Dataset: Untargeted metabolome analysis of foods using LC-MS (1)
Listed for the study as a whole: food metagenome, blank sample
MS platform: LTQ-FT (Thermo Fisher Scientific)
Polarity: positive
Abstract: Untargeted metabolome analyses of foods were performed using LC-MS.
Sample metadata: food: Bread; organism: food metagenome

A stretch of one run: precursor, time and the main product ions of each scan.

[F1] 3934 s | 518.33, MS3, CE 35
strong (>30%): 500.460 184.039
weak (<5%): 300.170

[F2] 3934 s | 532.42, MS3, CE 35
strong (>30%): 473.387
medium (5-30%): 419.214 293.388 514.333
weak (<5%): 503.435 221.160

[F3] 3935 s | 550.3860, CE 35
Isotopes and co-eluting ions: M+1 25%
strong (>30%): 532.499
medium (5-30%): 184.051

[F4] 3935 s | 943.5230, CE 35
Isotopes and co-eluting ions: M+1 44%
strong (>30%): 896.993 805.924 643.406
medium (5-30%): 913.413 930.826 599.219 871.779 616.521 877.686 836.210

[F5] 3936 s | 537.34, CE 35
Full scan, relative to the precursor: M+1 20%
strong (>30%): 519.409
medium (5-30%): 520.807
weak (<5%): 335.281 501.401 437.310 488.136 371.306 502.188

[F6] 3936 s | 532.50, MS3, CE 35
strong (>30%): 473.455
medium (5-30%): 470.668 162.941 496.297
weak (<5%): 181.039 155.176 373.015

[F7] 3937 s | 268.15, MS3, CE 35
strong (>30%): 212.043
medium (5-30%): 252.143

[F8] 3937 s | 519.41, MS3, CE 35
strong (>30%): 501.382 183.972
medium (5-30%): 185.136 292.778
weak (<5%): 335.696 230.633 142.586

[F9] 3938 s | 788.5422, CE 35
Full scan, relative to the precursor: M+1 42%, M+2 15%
strong (>30%): 603.624
medium (5-30%): 602.943
weak (<5%): 778.828

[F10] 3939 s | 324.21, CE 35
strong (>30%): 268.220

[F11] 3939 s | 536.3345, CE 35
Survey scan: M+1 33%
strong (>30%): 519.437 518.779
medium (5-30%): 501.444 499.219 486.125 373.970
weak (<5%): 182.897 369.159 464.557

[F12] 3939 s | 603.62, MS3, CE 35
strong (>30%): 265.320 319.350 263.186 339.368
medium (5-30%): 175.165 529.794 255.189 285.677 266.941 233.451 178.833 259.368 177.144 337.512 547.544 203.121

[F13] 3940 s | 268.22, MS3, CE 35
strong (>30%): 212.053
medium (5-30%): 252.136

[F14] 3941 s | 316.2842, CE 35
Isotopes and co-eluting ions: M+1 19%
strong (>30%): 298.271 280.258
weak (<5%): 262.230 251.125 263.191

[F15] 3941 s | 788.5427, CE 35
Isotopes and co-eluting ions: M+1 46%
strong (>30%): 603.481

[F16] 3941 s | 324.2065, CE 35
strong (>30%): 268.131

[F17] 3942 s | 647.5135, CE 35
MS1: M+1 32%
strong (>30%): 629.188 184.010 590.523 322.336
medium (5-30%): 536.809 369.433 525.587 558.672 323.252 565.372 443.313 555.644 619.960 531.446 547.270 592.974 317.102
weak (<5%): 485.332 427.230 612.212 572.545 273.717

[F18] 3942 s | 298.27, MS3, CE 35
strong (>30%): 280.282
medium (5-30%): 268.313 263.388 262.337
weak (<5%): 251.236 237.164 135.189

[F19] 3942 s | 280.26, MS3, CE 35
strong (>30%): 262.345 250.232
medium (5-30%): 263.381 160.938 90.941 153.975 170.354 196.970 252.091 234.264 123.042 125.231 85.844 245.269 236.327 222.233 233.126 104.823 106.900 136.114 147.052
weak (<5%): 148.937 133.138 150.934 158.143 222.902 109.304 209.198

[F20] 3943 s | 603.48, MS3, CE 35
strong (>30%): 529.556 265.264 263.168 247.194 341.369 267.283 321.485 339.378
medium (5-30%): 319.345 325.341 245.123 249.054 415.373 217.329 301.389

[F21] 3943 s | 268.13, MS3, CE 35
strong (>30%): 212.038
medium (5-30%): 252.101

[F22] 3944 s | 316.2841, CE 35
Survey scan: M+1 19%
strong (>30%): 298.253 280.340
weak (<5%): 263.242 299.020

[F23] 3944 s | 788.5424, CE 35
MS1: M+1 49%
strong (>30%): 603.508

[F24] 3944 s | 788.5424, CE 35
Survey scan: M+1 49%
strong (>30%): 604.578
medium (5-30%): 603.519

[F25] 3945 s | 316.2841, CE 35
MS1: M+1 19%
strong (>30%): 299.226 281.303
weak (<5%): 264.200 252.129

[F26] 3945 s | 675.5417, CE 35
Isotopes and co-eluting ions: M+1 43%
strong (>30%): 656.364
medium (5-30%): 589.421 657.335 382.462 578.697 658.355 599.879 524.923 336.891 617.643 431.379 564.243
weak (<5%): 605.013 639.863

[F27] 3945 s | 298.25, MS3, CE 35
strong (>30%): 280.353
medium (5-30%): 262.360 268.269 205.036 170.436 224.819
weak (<5%): 263.432 234.267 160.966

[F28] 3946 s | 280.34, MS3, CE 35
strong (>30%): 262.317 263.235 250.134
medium (5-30%): 148.943 245.281 136.777 111.866 135.912 252.300 126.289 154.078 167.827 97.911 134.984 150.733
weak (<5%): 94.695 141.105 99.915 219.299 251.263 233.466 146.821 132.978 107.087

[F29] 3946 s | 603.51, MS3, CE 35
strong (>30%): 174.975 341.468 529.751 267.247 265.390 170.436
medium (5-30%): 585.465 205.075

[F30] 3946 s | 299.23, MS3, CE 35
strong (>30%): 281.252 263.200
medium (5-30%): 264.731 269.113
weak (<5%): 245.996 185.342 242.496

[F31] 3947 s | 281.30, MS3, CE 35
strong (>30%): 263.350 251.350
medium (5-30%): 197.243 154.319 135.259 134.069 143.028 105.051 221.325 118.923 253.334 157.185 204.368 176.163 99.870 246.540 110.928 264.569
weak (<5%): 147.972 249.163 119.923

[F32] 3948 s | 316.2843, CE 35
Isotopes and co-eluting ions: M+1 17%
strong (>30%): 298.264 280.257
weak (<5%): 245.303 299.054

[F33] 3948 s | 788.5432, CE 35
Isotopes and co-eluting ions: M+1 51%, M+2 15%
strong (>30%): 604.575 603.671
medium (5-30%): 773.913 776.657
weak (<5%): 712.761 474.666

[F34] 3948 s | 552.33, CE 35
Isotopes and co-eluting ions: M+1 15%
strong (>30%): 534.383 184.099 518.327 533.433
medium (5-30%): 516.474 499.528 535.194
weak (<5%): 543.564 257.298 332.355 495.801 505.982 462.062

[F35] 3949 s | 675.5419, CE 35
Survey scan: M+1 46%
strong (>30%): 658.570 432.347 657.891 585.999 646.807 653.589 423.962 659.390
medium (5-30%): 316.243 493.303 634.864 541.183 512.534 393.139 196.970

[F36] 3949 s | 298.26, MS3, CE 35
strong (>30%): 280.294
medium (5-30%): 251.416 262.351 268.330 263.278
weak (<5%): 122.045 284.244 226.285 242.045 121.114 137.147 238.804 183.748 281.175 236.453 125.194 165.104

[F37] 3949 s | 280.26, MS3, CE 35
strong (>30%): 262.274 250.379
medium (5-30%): 245.219 263.318 111.281 252.572 90.993 260.178 236.983 233.211 132.978 196.074 170.168
weak (<5%): 233.963 175.310 151.082 120.998 140.248 203.371

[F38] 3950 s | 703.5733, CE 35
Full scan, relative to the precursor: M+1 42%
strong (>30%): 685.543
medium (5-30%): 469.891 626.238
weak (<5%): 605.647

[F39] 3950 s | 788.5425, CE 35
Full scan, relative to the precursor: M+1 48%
strong (>30%): 604.679 603.691
weak (<5%): 756.709 351.071

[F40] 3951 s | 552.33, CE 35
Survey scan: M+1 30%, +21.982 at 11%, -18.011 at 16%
strong (>30%): 534.379 533.474 184.052
medium (5-30%): 518.498 535.260 537.421
weak (<5%): 542.766 202.157 465.396

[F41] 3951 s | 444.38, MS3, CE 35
strong (>30%): 426.403
medium (5-30%): 324.257 408.397 366.371

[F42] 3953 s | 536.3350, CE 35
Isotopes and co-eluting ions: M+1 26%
strong (>30%): 518.353
medium (5-30%): 500.367

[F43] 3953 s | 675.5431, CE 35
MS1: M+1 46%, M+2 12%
strong (>30%): 657.541 661.425
medium (5-30%): 545.413 598.426 217.197 578.558 535.244 500.274 616.973 627.347
weak (<5%): 577.682 415.443 621.412 612.634 632.890 637.273 406.988 668.970 565.526 603.233 639.381 435.487

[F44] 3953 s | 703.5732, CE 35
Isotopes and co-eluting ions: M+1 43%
strong (>30%): 686.534 687.506
medium (5-30%): 675.666 682.717 375.285 439.484 628.410 437.353 525.498 446.372 669.266 627.396 459.970
weak (<5%): 667.519 611.544 563.336 391.448 619.328 569.020 617.454 457.133

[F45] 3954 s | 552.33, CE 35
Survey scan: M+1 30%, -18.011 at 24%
strong (>30%): 534.446 518.428 533.519
medium (5-30%): 184.158 535.275 522.144
weak (<5%): 504.377 372.271 525.466 516.320 543.512

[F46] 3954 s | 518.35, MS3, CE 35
strong (>30%): 500.458
medium (5-30%): 184.009

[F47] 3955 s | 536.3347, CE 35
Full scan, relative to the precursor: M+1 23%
strong (>30%): 518.438
medium (5-30%): 500.307

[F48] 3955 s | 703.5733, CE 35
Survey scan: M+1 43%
strong (>30%): 686.474 687.849
medium (5-30%): 627.516 687.234 467.219 582.388 364.098 561.032 656.399 643.265 669.842
weak (<5%): 386.172 667.283

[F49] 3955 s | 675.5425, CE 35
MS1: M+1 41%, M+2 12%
strong (>30%): 657.547 655.092 659.275 561.409
medium (5-30%): 639.575 495.208 455.532 559.412 515.144 652.695 577.320 365.224 180.785 516.073 493.353 477.701
weak (<5%): 322.389 463.121 562.482

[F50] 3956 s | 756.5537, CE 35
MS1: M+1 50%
strong (>30%): 716.254 638.363 617.724 738.724 541.287
medium (5-30%): 577.789 500.707 511.324 725.870

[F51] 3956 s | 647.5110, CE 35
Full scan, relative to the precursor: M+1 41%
strong (>30%): 184.101 611.356 627.828
medium (5-30%): 556.958 587.804 629.495 460.372 407.350 535.278 638.713 573.111 479.061 539.635 318.924 566.982 567.709 481.163 544.935 592.332 341.350
weak (<5%): 603.557 225.257 612.179 583.878
